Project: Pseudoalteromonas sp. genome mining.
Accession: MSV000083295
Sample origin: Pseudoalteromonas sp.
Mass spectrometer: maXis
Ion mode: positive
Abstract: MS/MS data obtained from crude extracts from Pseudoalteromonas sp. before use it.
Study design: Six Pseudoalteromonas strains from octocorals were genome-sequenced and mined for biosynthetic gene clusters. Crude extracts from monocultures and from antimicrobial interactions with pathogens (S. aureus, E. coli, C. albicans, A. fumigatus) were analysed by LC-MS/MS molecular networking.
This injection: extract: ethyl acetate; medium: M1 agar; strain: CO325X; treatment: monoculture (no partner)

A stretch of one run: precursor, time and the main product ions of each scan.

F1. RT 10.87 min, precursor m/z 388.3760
- Dominant [> 70 %]: 225.040
- Major [30–70 %]: 207.027; 223.061; 226.042; 296.327; 299.061
- Minor [10–30 %]: 133.012; 167.052; 267.003; 281.055

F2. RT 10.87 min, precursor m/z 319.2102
- Dominant [> 70 %]: 292.106
- Minor [10–30 %]: 248.115; 293.106
- Trace [≤ 10 %]: 147.116; 226.203; 252.018; 261.181; 281.135; 292.159; 317.210

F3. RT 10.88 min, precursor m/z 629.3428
- Dominant [> 70 %]: 155.116
- Minor [10–30 %]: 120.079; 183.110; 429.254; 447.268
- Trace [≤ 10 %]: 156.118; 184.110; 250.157; 310.181; 384.235

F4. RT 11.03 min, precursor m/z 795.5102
- Dominant [> 70 %]: 117.084; 438.287; 705.370
- Major [30–70 %]: 118.091; 167.035; 174.110; 187.152; 306.173; 408.274; 535.146

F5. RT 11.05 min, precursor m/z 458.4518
- Dominant [> 70 %]: 212.235; 366.407
- Minor [10–30 %]: 213.237; 367.414
- Trace [≤ 10 %]: 158.088; 177.088; 198.218; 242.146; 253.132; 456.263

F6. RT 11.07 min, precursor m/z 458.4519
- Dominant [> 70 %]: 212.235; 366.406
- Minor [10–30 %]: 213.237; 367.411
- Trace [≤ 10 %]: 177.087; 198.220; 214.243; 253.139; 261.141; 456.270

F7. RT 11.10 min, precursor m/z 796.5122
- Dominant [> 70 %]: 133.085; 233.186; 277.213
- Major [30–70 %]: 177.109; 779.513
- Minor [10–30 %]: 165.091; 167.112; 275.239; 303.234; 321.240

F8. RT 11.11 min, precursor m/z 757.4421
- Dominant [> 70 %]: 177.113; 277.212; 278.220
- Major [30–70 %]: 133.088; 184.070; 212.128; 234.121; 423.227; 753.535; 754.517

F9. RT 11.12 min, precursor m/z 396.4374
- Dominant [> 70 %]: 296.288
- Major [30–70 %]: 336.219; 394.281
- Minor [10–30 %]: 108.088; 134.102; 161.063; 240.816; 349.214; 369.263; 394.361

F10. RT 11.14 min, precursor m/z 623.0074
- Dominant [> 70 %]: 540.005
- Major [30–70 %]: 477.988; 558.013
- Minor [10–30 %]: 289.940; 393.968; 413.976; 415.967; 455.983; 475.997
- Trace [≤ 10 %]: 541.002

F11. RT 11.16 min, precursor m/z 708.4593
- Dominant [> 70 %]: 233.190; 277.214
- Major [30–70 %]: 121.062; 133.085
- Minor [10–30 %]: 117.094; 165.089; 177.113; 193.117; 234.188; 691.476

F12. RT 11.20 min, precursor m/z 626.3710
- Dominant [> 70 %]: 623.034
- Major [30–70 %]: 624.032
- Minor [10–30 %]: 541.012
- Trace [≤ 10 %]: 299.051; 345.200; 355.067; 478.987; 542.015; 559.015; 622.035

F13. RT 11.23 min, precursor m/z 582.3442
- Dominant [> 70 %]: 137.052; 165.082; 252.094; 296.226; 579.448
- Major [30–70 %]: 230.118; 248.128; 266.952; 352.173; 544.359

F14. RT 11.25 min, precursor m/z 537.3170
- Dominant [> 70 %]: 282.283
- Major [30–70 %]: 215.176; 223.064; 260.171; 281.283; 303.237; 355.068; 356.075; 461.274; 475.278

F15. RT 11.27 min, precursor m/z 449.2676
- Dominant [> 70 %]: 326.266
- Major [30–70 %]: 337.154
- Minor [10–30 %]: 127.033; 171.066; 179.036; 183.108; 268.989; 338.165; 389.199; 414.099

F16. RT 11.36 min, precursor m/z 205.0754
- Dominant [> 70 %]: 149.021
- Minor [10–30 %]: 121.029; 150.030
- Trace [≤ 10 %]: 131.082; 158.117; 186.050; 197.077; 203.121

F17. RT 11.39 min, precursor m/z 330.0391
- Dominant [> 70 %]: 144.042
- Minor [10–30 %]: 111.984; 141.008
- Trace [≤ 10 %]: 129.995; 145.045; 187.012; 240.266; 255.015; 273.027; 274.029

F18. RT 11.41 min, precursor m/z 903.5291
- Dominant [> 70 %]: 133.085; 177.108; 291.233
- Major [30–70 %]: 117.092; 175.131; 247.204; 292.232; 899.624; 900.615; 901.630

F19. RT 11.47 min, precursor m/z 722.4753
- Dominant [> 70 %]: 247.204; 291.231
- Major [30–70 %]: 133.083; 177.110
- Minor [10–30 %]: 147.079; 165.088; 273.219; 292.237; 335.255; 705.481

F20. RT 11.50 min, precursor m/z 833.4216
- Dominant [> 70 %]: 633.341
- Major [30–70 %]: 634.343
- Trace [≤ 10 %]: 177.098; 223.107; 312.984; 324.165; 328.976; 413.214; 583.278; 635.352

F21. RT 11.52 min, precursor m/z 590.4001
- Dominant [> 70 %]: 247.204; 291.227; 588.580
- Major [30–70 %]: 133.083
- Minor [10–30 %]: 121.062; 165.088; 248.208; 305.236; 322.313; 573.396

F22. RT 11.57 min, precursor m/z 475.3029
- Dominant [> 70 %]: 177.086
- Minor [10–30 %]: 207.096; 253.139; 329.194
- Trace [≤ 10 %]: 178.089; 193.120; 208.097; 221.112; 223.127; 473.323

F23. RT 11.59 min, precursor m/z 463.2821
- Dominant [> 70 %]: 225.039; 299.059
- Major [30–70 %]: 207.030; 223.060; 227.019; 281.053; 460.410
- Minor [10–30 %]: 211.019; 224.062; 285.005

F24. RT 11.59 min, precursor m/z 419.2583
- Dominant [> 70 %]: 381.286
- Minor [10–30 %]: 146.981; 180.097; 279.169; 293.130; 333.165; 336.227; 366.246; 382.292; 417.293

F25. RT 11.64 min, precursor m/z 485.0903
- Dominant [> 70 %]: 301.057
- Major [30–70 %]: 208.031; 223.063; 225.043; 226.040; 227.037; 283.047
- Minor [10–30 %]: 207.030; 224.071; 299.050

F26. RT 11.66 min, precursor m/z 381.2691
- Dominant [> 70 %]: 336.226
- Major [30–70 %]: 234.109; 291.170
- Minor [10–30 %]: 126.087; 177.066; 178.083; 236.124; 337.233; 343.218; 352.256

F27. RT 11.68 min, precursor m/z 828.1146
- Dominant [> 70 %]: 102.067; 117.090; 168.104; 177.112; 233.169; 306.254; 330.187; 621.419; 825.562
- Major [30–70 %]: 505.333

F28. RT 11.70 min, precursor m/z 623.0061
- Dominant [> 70 %]: 540.005
- Major [30–70 %]: 475.992; 477.990; 558.015
- Minor [10–30 %]: 331.949; 393.969; 413.976; 415.975; 455.982; 541.003

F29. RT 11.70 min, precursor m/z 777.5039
- Dominant [> 70 %]: 554.006
- Minor [10–30 %]: 102.066; 186.119; 238.963; 254.967; 256.974; 257.974; 505.333; 563.373; 761.560

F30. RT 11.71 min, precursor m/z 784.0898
- Dominant [> 70 %]: 124.079; 190.120; 621.415; 737.508
- Major [30–70 %]: 117.088; 141.051; 286.161; 563.374; 679.467; 781.524
